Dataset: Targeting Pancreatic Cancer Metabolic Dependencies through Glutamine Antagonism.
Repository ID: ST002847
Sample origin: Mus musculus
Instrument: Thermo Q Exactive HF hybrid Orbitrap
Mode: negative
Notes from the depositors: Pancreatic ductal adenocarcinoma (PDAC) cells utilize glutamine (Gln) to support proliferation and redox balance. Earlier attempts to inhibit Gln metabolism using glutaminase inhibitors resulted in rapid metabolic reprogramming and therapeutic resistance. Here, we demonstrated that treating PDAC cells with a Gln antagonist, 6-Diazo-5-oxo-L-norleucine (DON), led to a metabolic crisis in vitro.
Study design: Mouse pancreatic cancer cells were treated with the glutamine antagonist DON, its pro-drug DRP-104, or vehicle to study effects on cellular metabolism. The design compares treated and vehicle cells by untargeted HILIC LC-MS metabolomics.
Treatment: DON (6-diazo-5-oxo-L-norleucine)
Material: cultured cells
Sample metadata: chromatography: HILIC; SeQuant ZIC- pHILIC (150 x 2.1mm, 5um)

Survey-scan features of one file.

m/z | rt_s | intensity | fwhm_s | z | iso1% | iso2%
166.014 | 496 | 8.7e4 | 31 | - | - | -
121.897 | 496 | 3.4e4 | 13 | - | - | -
159.076 | 496 | 3.0e4 | 17 | - | - | -
293.113 | 497 | 4.4e4 | 17 | 1 | 13 | -
121.896 | 497 | 3.6e4 | 4 | - | - | -
224.802 | 497 | 3.2e4 | 26 | - | - | -
121.874 | 497 | 3.0e4 | 5 | - | - | -
137.034 | 498 | 1.5e5 | 10 | - | - | -
170.020 | 498 | 1.1e5 | 12 | - | - | -
217.835 | 498 | 3.5e4 | 22 | - | - | -
215.837 | 500 | 1.2e5 | 18 | - | - | -
94.996 | 500 | 9.7e4 | 6 | - | - | -
93.044 | 500 | 6.2e4 | 15 | - | - | -
89.041 | 500 | 4.8e4 | 17 | - | - | -
241.107 | 500 | 3.8e4 | 19 | - | - | -
157.122 | 500 | 3.3e4 | 30 | - | - | -
78.026 | 500 | 2.6e4 | 6 | - | - | -
121.874 | 501 | 3.0e4 | 29 | - | - | -
121.920 | 501 | 2.8e4 | 13 | - | - | -
121.898 | 502 | 3.2e4 | 6 | - | - | -
121.876 | 502 | 2.8e4 | 11 | - | - | -
94.996 | 503 | 1.0e5 | 15 | - | - | -
166.092 | 503 | 8.7e4 | 15 | - | - | -
242.077 | 505 | 1.1e5 | 14 | 1 | 7 | -
185.021 | 505 | 6.2e4 | 15 | - | - | -
165.018 | 506 | 5.0e4 | 9 | - | - | -
102.018 | 506 | 4.6e4 | 14 | - | - | -
339.097 | 507 | 3.0e4 | 49 | - | - | -
127.983 | 509 | 1.0e5 | 21 | - | - | -
94.963 | 509 | 9.3e4 | 21 | - | - | -
77.968 | 509 | 3.6e4 | 39 | - | - | -
96.976 | 510 | 1.2e5 | 73 | - | - | -
199.037 | 510 | 7.9e4 | 16 | - | - | -
89.041 | 510 | 5.0e4 | 5 | - | - | -
222.097 | 510 | 3.1e4 | 16 | - | - | -
134.864 | 511 | 7.1e4 | 19 | - | - | -
170.056 | 511 | 5.3e4 | 14 | - | - | -
207.829 | 511 | 2.9e4 | 81 | - | - | -
111.007 | 513 | 4.6e4 | 58 | - | - | -
121.894 | 513 | 4.0e4 | 24 | - | - | -
